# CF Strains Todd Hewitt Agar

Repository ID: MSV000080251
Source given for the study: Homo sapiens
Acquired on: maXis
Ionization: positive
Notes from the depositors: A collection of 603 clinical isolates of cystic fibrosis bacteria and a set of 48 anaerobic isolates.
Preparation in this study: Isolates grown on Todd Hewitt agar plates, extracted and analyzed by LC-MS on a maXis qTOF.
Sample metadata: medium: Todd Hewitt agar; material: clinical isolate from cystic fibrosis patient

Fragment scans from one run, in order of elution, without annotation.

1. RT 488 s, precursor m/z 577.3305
104.992   103; 188.093   67; 232.129   56; 233.110   55; 326.323   57; 327.182   54; 363.790   56; 378.155   67; 379.169   1000; 380.174   146; 407.198   352; 408.198   114; 428.355   58; 575.413   62

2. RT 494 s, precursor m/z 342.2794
109.101   56; 135.112   43; 149.133   38; 149.977   41; 159.070   155; 164.925   42; 172.076   125; 173.085   59; 177.052   54; 191.855   43; 228.138   43; 301.994   41; 340.255   70; 342.278   1000

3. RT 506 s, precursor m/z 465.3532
89.059   113; 97.097   109; 107.083   108; 192.969   113; 204.111   132; 259.131   94; 270.969   91; 313.280   94; 329.177   109; 353.232   145; 368.366   91; 386.349   91; 400.146   121; 465.355   1000

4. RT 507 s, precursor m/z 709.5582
90.978   91; 203.084   89; 275.111   135; 299.199   86; 353.267   689; 354.266   272; 378.332   168; 379.280   1000; 380.287   165; 381.278   103; 427.159   85; 462.236   98; 537.488   122; 608.395   91

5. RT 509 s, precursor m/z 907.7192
162.076   39; 242.278   36; 256.091   34; 302.115   35; 378.864   34; 388.983   45; 393.951   39; 465.355   1000; 466.357   284; 466.443   38; 467.358   122; 469.035   35; 577.516   77; 578.521   39

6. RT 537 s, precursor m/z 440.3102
48.026   73; 87.043   69; 107.966   72; 116.069   70; 123.119   74; 132.013   65; 149.948   75; 160.072   69; 183.175   69; 237.111   87; 284.091   70; 357.231   78; 372.034   93; 440.311   1000

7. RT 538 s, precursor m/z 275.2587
106.061   91; 130.065   102; 134.898   84; 146.059   164; 146.085   86; 147.066   486; 172.076   79; 174.058   85; 175.063   1000; 176.067   190; 188.070   204; 200.106   82; 202.088   92; 214.129   91

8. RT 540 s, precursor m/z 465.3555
159.042   109; 175.042   106; 184.890   107; 250.173   117; 295.114   138; 320.243   113; 353.225   127; 353.255   119; 403.294   123; 425.378   109; 428.312   94; 463.344   113; 463.437   98; 465.356   1000

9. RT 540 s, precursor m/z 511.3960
54.987   138; 102.069   143; 106.968   180; 140.067   116; 163.114   132; 169.992   138; 185.821   141; 229.252   124; 256.262   372; 283.266   221; 382.253   120; 498.968   134; 504.811   120; 511.395   1000

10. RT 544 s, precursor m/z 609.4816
116.148   113; 117.093   128; 151.148   107; 178.072   107; 186.885   126; 190.168   141; 243.102   130; 250.140   113; 260.159   124; 290.139   111; 300.159   132; 327.227   1000; 328.232   319; 466.288   109

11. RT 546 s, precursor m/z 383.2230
97.066   349; 100.078   237; 107.090   326; 110.068   264; 142.160   233; 159.068   256; 172.074   1000; 173.079   299; 175.995   229; 186.091   349; 282.012   244; 298.209   240; 321.315   248; 383.225   229

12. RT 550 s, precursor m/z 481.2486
95.086   104; 182.004   125; 184.066   113; 200.185   106; 256.145   104; 256.266   131; 275.086   125; 283.269   148; 406.205   113; 425.184   158; 425.878   112; 426.187   104; 428.203   121; 481.249   1000

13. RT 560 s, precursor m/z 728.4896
117.089   238; 161.100   146; 244.172   162; 255.080   152; 273.186   232; 427.882   148; 513.364   144; 589.518   188; 661.439   152; 685.433   1000; 686.441   796; 687.445   168; 726.490   144; 728.492   276

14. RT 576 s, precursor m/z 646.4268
87.048   153; 171.116   159; 176.143   120; 177.091   134; 205.086   147; 236.150   136; 262.144   161; 279.092   126; 280.155   244; 300.796   124; 510.346   124; 527.920   134; 586.396   236; 646.426   1000

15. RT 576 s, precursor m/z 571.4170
133.084   90; 213.132   107; 223.167   84; 231.868   81; 263.146   108; 282.022   111; 284.156   92; 288.188   92; 326.161   98; 408.994   81; 497.219   81; 568.563   95; 569.390   96; 571.419   1000

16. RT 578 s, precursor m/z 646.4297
81.997   152; 108.087   165; 205.080   145; 219.108   139; 223.098   179; 234.150   186; 235.132   137; 236.159   137; 262.146   244; 280.155   241; 534.296   154; 534.378   150; 586.406   231; 646.429   1000

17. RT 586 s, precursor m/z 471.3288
123.112   325; 135.078   307; 164.110   337; 210.159   325; 250.069   422; 250.107   458; 301.873   343; 305.126   1000; 362.230   428; 362.292   349; 413.263   361; 417.258   355; 418.273   416; 471.325   807

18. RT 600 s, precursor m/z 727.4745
87.044   246; 99.076   97; 175.132   151; 200.119   230; 203.129   253; 223.901   109; 229.142   154; 551.505   140; 589.526   106; 685.439   1000; 686.437   443; 687.438   154; 725.488   124; 727.474   651

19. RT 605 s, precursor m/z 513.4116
106.086   39; 107.961   39; 153.067   46; 175.033   40; 228.230   38; 256.265   77; 263.875   42; 283.265   78; 318.799   91; 382.365   38; 415.820   41; 510.157   39; 510.839   41; 513.409   1000

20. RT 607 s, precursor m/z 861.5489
415.175   1000; 416.177   222; 471.239   978; 472.246   202; 527.302   867; 528.301   328; 563.225   209; 581.237   372; 619.286   326; 620.296   244; 637.304   230; 675.353   259; 708.247   192; 731.414   262

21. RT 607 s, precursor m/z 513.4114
102.090   79; 167.075   96; 219.178   87; 237.147   83; 256.259   146; 283.266   92; 283.329   81; 325.307   81; 342.778   92; 381.807   77; 469.325   107; 510.821   89; 511.391   104; 513.411   1000

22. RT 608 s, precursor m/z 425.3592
81.071   53; 84.080   92; 85.102   117; 96.091   90; 172.001   86; 231.127   64; 298.216   53; 299.250   74; 301.113   33; 319.297   78; 351.959   44; 381.355   56; 387.952   50; 425.360   1000

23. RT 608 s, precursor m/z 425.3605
85.027   58; 89.114   67; 104.904   60; 111.126   62; 214.143   90; 227.104   58; 257.103   62; 302.129   70; 323.046   72; 385.259   60; 399.935   69; 404.704   85; 421.385   74; 425.360   1000

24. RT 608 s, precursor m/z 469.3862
163.145   29; 176.988   29; 195.124   30; 227.197   30; 239.135   31; 241.100   29; 267.948   26; 275.953   31; 288.256   29; 327.826   30; 361.871   36; 466.318   27; 467.366   36; 469.386   1000

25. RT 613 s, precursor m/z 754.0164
45.921   226; 87.046   842; 88.049   277; 194.821   209; 200.124   723; 203.130   1000; 257.860   236; 287.190   294; 316.201   240; 319.208   387; 377.253   216; 465.333   212; 669.932   216; 754.022   445

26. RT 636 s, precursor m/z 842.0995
116.925   476; 117.091   708; 157.105   749; 215.141   912; 244.165   1000; 282.192   510; 287.171   497; 291.217   551; 302.719   497; 336.797   490; 552.525   469; 617.512   619; 675.473   633; 842.107   871

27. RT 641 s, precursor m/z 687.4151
139.119   95; 162.048   91; 176.038   84; 180.113   80; 199.174   99; 220.040   80; 237.016   83; 327.776   85; 386.905   89; 601.775   85; 617.505   174; 683.969   111; 685.436   188; 687.414   1000

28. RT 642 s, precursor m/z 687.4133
154.127   73; 201.013   79; 255.159   76; 258.284   94; 336.805   74; 357.144   74; 406.762   83; 422.373   93; 467.808   73; 475.285   120; 545.458   111; 643.422   110; 685.439   213; 687.413   1000

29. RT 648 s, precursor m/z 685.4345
157.120   144; 162.047   141; 164.012   297; 175.036   249; 296.197   146; 357.083   174; 424.294   169; 455.171   156; 489.342   146; 523.465   238; 591.531   149; 623.018   149; 641.447   156; 685.430   1000

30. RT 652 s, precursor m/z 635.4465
87.046   182; 135.009   145; 162.052   145; 175.034   229; 176.070   220; 225.062   136; 289.198   158; 511.424   145; 523.326   167; 545.344   163; 632.390   158; 632.479   154; 633.431   650; 635.449   1000

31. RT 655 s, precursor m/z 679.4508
101.093   157; 274.192   179; 299.310   217; 438.192   170; 493.241   186; 549.317   306; 550.311   230; 551.321   266; 605.379   208; 606.370   246; 607.381   311; 608.393   170; 661.436   318; 677.409   1000

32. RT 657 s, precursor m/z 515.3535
83.088   149; 85.101   123; 211.143   138; 246.764   128; 254.972   144; 256.264   213; 262.857   157; 311.301   125; 318.787   153; 336.809   245; 512.502   161; 513.401   138; 513.431   138; 515.359   1000

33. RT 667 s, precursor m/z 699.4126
87.045   53; 120.966   51; 132.992   59; 226.956   89; 234.927   52; 236.991   53; 336.807   49; 385.236   63; 437.778   56; 469.336   50; 481.306   50; 629.492   53; 641.620   53; 699.413   1000

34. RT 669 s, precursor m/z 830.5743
117.088   175; 286.954   156; 294.940   172; 319.237   189; 334.169   280; 411.079   197; 411.890   178; 514.784   156; 547.003   197; 761.647   162; 763.515   162; 770.531   156; 828.554   181; 830.570   1000

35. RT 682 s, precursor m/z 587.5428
95.086   62; 117.090   53; 138.906   59; 176.065   58; 184.891   53; 216.918   71; 314.863   50; 426.929   59; 524.823   50; 547.432   60; 579.589   50; 583.880   57; 584.562   63; 587.543   1000

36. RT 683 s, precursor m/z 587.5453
141.160   67; 147.006   56; 175.033   62; 226.948   113; 256.954   62; 312.048   77; 383.183   59; 390.408   60; 533.163   59; 546.665   66; 553.851   57; 584.879   57; 585.525   107; 587.545   1000

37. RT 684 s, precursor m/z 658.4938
89.999   139; 175.041   148; 176.063   128; 234.159   126; 242.275   130; 243.090   130; 370.227   157; 432.233   201; 528.656   137; 544.366   150; 546.379   218; 549.348   154; 656.477   513; 658.494   1000

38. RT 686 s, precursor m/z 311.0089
174.059   425; 175.062   972; 177.047   278; 184.074   278; 184.889   337; 187.067   274; 188.070   1000; 189.120   246; 189.927   262; 190.135   322; 199.070   254; 200.071   250; 202.087   246; 268.305   274

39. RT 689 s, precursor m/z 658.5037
82.945   59; 90.980   61; 96.923   55; 131.031   64; 200.950   74; 207.064   57; 225.075   111; 245.118   56; 274.927   65; 387.210   60; 434.249   78; 546.375   95; 547.372   76; 658.502   1000

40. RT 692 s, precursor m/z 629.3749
90.980   71; 119.083   81; 120.002   83; 162.998   73; 174.018   72; 217.106   82; 226.952   100; 236.945   79; 295.870   79; 403.278   82; 626.318   80; 627.315   100; 627.490   93; 629.373   1000

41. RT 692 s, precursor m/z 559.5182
125.023   120; 134.998   144; 177.044   129; 189.161   129; 226.946   224; 242.848   123; 253.172   120; 311.356   129; 427.204   125; 451.309   144; 513.387   123; 516.328   381; 517.323   123; 559.519   1000

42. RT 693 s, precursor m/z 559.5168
90.976   167; 148.935   185; 157.123   170; 188.025   167; 228.855   185; 256.291   215; 263.128   185; 275.086   215; 449.288   203; 490.219   179; 515.448   212; 547.730   176; 557.377   327; 559.516   1000

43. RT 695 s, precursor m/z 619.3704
216.922   171; 223.153   220; 252.992   193; 272.979   159; 285.042   156; 298.687   193; 313.123   190; 321.986   220; 367.959   165; 370.901   162; 381.380   165; 495.250   153; 616.578   315; 619.366   1000

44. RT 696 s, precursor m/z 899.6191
87.051   479; 117.088   461; 173.115   394; 200.127   685; 203.129   1000; 215.139   455; 229.140   854; 233.170   473; 261.173   497; 297.003   382; 452.290   388; 487.343   418; 744.987   406; 899.623   636

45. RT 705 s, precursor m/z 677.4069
87.050   141; 260.162   92; 268.830   132; 526.581   147; 588.205   100; 589.739   147; 607.369   117; 614.321   96; 632.412   111; 637.451   117; 640.899   151; 663.447   102; 675.452   94; 677.408   1000

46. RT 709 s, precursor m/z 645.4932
115.084   140; 175.152   145; 176.068   258; 216.928   143; 230.116   140; 242.287   143; 282.312   143; 337.243   166; 342.061   149; 533.855   164; 586.446   128; 607.614   128; 608.419   1000; 645.490   140

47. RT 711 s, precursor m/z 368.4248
79.875   148; 175.037   127; 175.071   129; 176.061   114; 177.081   119; 183.183   153; 202.083   125; 202.849   121; 245.087   131; 256.234   112; 296.780   127; 324.326   131; 330.698   123; 368.428   1000

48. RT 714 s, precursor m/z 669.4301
86.097   161; 123.949   135; 133.097   176; 145.080   150; 192.025   140; 200.124   161; 226.952   330; 228.946   161; 276.864   159; 288.170   171; 439.138   145; 666.629   140; 667.623   204; 669.428   1000

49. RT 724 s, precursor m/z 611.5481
136.946   118; 158.131   107; 159.971   112; 176.068   110; 200.954   110; 226.949   238; 269.000   122; 283.289   166; 304.005   109; 327.220   107; 343.096   138; 444.040   105; 609.837   144; 611.551   1000

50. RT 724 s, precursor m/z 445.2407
63.064   115; 125.021   119; 175.032   193; 176.035   111; 176.064   119; 186.906   133; 215.081   111; 244.937   117; 314.059   109; 341.191   193; 399.233   156; 401.240   199; 442.329   109; 445.242   1000

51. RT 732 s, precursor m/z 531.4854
90.974   596; 99.124   577; 162.047   567; 174.953   539; 176.070   577; 178.892   548; 190.048   856; 190.923   606; 190.978   596; 191.005   548; 211.065   539; 230.119   558; 245.117   577; 403.262   1000

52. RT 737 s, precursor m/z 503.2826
80.948   112; 158.964   167; 162.049   116; 175.035   153; 204.048   139; 260.066   116; 319.194   118; 370.842   114; 399.315   127; 457.270   231; 457.363   182; 483.140   151; 501.234   143; 503.282   1000

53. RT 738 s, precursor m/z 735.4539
152.046   180; 226.952   474; 242.287   204; 254.975   183; 324.907   192; 402.906   173; 430.922   201; 504.739   170; 551.887   266; 566.109   195; 619.561   211; 690.441   177; 698.411   204; 735.456   1000

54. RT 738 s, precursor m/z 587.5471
135.003   186; 152.083   111; 157.117   117; 158.960   164; 162.050   133; 211.770   150; 216.923   246; 311.979   105; 455.215   123; 460.331   127; 544.356   141; 581.997   129; 585.527   184; 587.545   1000

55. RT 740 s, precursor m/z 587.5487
89.071   108; 90.976   85; 135.005   85; 176.063   202; 200.954   101; 216.923   192; 226.953   285; 362.238   85; 447.995   101; 461.864   83; 579.843   97; 585.538   110; 585.613   80; 587.550   1000

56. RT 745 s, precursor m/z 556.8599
137.857   274; 145.090   265; 158.963   428; 177.120   307; 204.130   344; 216.921   679; 226.950   1000; 242.847   302; 270.184   274; 311.937   274; 318.832   274; 514.964   274; 554.858   274; 555.343   451

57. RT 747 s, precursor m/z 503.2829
134.999   141; 161.039   103; 162.050   114; 176.064   116; 253.877   116; 298.973   103; 321.949   101; 324.992   101; 411.267   105; 457.269   244; 457.358   120; 458.283   103; 501.342   103; 503.279   1000

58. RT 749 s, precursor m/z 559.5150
132.983   98; 176.064   100; 218.919   157; 226.951   153; 244.048   95; 244.843   103; 295.045   120; 475.328   104; 495.363   98; 516.074   103; 551.657   101; 555.867   103; 557.425   103; 559.514   1000

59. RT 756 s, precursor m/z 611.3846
149.045   165; 200.955   173; 222.092   151; 261.900   181; 281.058   155; 285.012   151; 299.064   381; 354.999   155; 355.069   1000; 356.072   676; 357.067   336; 372.103   274; 415.029   233; 611.384   297

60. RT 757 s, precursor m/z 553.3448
87.980   145; 89.058   149; 133.089   231; 149.012   158; 176.067   158; 216.923   233; 226.951   364; 229.149   145; 268.303   145; 398.137   152; 550.633   1000; 551.593   181; 551.630   299; 553.350   199

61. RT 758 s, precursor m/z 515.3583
107.966   225; 128.952   122; 175.045   128; 176.068   583; 177.069   126; 226.956   122; 242.926   120; 243.291   126; 301.204   120; 322.968   147; 469.309   128; 472.366   126; 512.504   120; 515.351   1000

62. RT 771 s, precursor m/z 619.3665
169.053   81; 176.069   79; 191.140   79; 329.108   83; 389.136   87; 529.053   85; 537.397   114; 551.042   110; 573.360   117; 595.402   85; 616.602   87; 617.393   116; 617.458   96; 619.360   1000

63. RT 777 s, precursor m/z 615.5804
135.004   165; 148.927   140; 168.900   138; 176.067   158; 216.924   131; 219.014   174; 220.051   136; 226.950   249; 230.986   140; 276.941   140; 362.858   140; 576.659   134; 613.540   169; 615.580   1000

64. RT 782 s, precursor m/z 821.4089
158.119   63; 158.136   74; 158.158   98; 159.140   68; 163.124   81; 200.122   83; 206.137   77; 501.296   63; 677.149   68; 685.433   1000; 685.511   72; 686.435   438; 687.440   119; 688.455   73

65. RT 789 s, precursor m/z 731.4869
113.058   144; 117.110   140; 179.006   142; 216.922   236; 226.951   376; 258.820   136; 362.923   311; 445.238   128; 551.312   126; 607.398   152; 618.343   126; 686.437   1000; 687.439   551; 688.442   175

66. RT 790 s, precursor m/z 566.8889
83.086   99; 90.977   106; 110.961   100; 158.965   513; 158.992   83; 176.072   92; 184.895   85; 226.953   1000; 233.928   86; 282.274   139; 310.321   91; 347.791   100; 444.853   85; 524.390   97

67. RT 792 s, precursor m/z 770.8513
158.965   264; 198.979   75; 226.951   1000; 228.166   85; 294.941   96; 295.921   71; 362.928   262; 430.913   285; 498.903   146; 560.293   70; 579.517   93; 631.549   92; 767.477   141; 768.487   104

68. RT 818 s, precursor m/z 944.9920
82.084   431; 283.797   529; 393.003   444; 738.280   471; 745.482   641; 752.298   399; 766.250   549; 771.470   405; 803.608   608; 810.786   477; 816.087   431; 817.934   399; 830.759   425; 944.981   1000
